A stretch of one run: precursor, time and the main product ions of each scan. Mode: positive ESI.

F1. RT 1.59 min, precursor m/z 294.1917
276.2104: 100
252.9799: 47
277.1566: 42
235.0746: 33
266.2940: 26
214.1205: 19
181.1680: 15
258.1725: 13
102.0869: 13
180.1149: 11

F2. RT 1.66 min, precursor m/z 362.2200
344.9244: 100
317.1666: 55
344.1601: 38
299.1397: 36
320.8714: 19
232.2877: 17
302.1321: 11
327.2171: 9
147.0107: 9
257.1407: 8

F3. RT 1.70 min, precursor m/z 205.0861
164.0583: 100
187.1565: 35
164.9973: 11
116.0431: 8
161.1489: 4

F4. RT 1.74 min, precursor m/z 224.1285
206.2083: 100
207.0834: 75
178.1310: 23
208.0824: 21
144.9760: 19
183.0249: 19
163.9319: 18
179.1294: 16
196.1670: 16
184.0173: 14

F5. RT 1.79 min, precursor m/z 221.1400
203.1987: 100
179.8023: 65
180.8313: 20
177.9448: 10
149.0869: 10
161.0814: 10
177.1751: 8
175.9661: 8
162.0470: 8
193.1289: 7

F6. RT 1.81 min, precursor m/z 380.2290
362.4120: 100
363.2580: 94
380.2235: 38
335.2934: 20
317.3781: 16
306.3797: 13
339.0227: 13
321.2505: 11
344.3790: 10
318.9427: 9

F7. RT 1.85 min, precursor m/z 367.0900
309.1260: 100
340.2622: 44
349.2849: 26
307.2811: 6
347.8732: 4
165.0557: 4
279.2854: 3

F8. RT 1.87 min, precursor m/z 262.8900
245.1986: 100
132.1649: 90
246.1035: 23
235.2990: 22
221.9646: 14
207.2466: 10
219.0636: 9
161.0094: 8
218.0376: 8
221.1210: 8

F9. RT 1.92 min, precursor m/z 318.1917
301.2518: 100
300.2937: 75
255.1381: 59
273.2623: 46
258.2747: 33
276.9397: 31
157.1324: 24
243.1998: 23
283.2654: 18
150.1660: 18

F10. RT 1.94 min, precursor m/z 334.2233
317.1678: 100
316.1969: 82
289.1949: 57
271.2514: 47
275.0485: 29
290.0027: 29
292.3518: 28
291.0977: 23
97.0906: 23
153.1213: 15

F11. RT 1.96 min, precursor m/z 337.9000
321.2605: 100
303.3426: 44
320.1876: 11
240.2590: 9
293.0969: 7
296.3389: 7
282.3151: 7
297.0934: 6
254.2905: 5
226.2726: 5

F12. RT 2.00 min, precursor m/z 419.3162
403.2688: 100
378.8893: 72
357.1867: 51
375.3387: 42
402.1918: 41
360.9562: 30
169.1275: 27
276.3074: 22
275.2528: 21
376.8575: 20

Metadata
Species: Mus musculus; MERS coronavirus
Instrument: LTQ Orbitrap Velos
Run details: method: lipidomics LC-MS/MS positive mode, LTQ Orbitrap Velos, HSS T3; dose: 5x10^6 pfu; material: lung; treatment: icMERS-CoV MA1 infection, 5x10^6 pfu; time: day 7; strain: C57BL/6J-hDPP4
Project: Mouse lung lipidome response to an icMERS coronavirus MM001
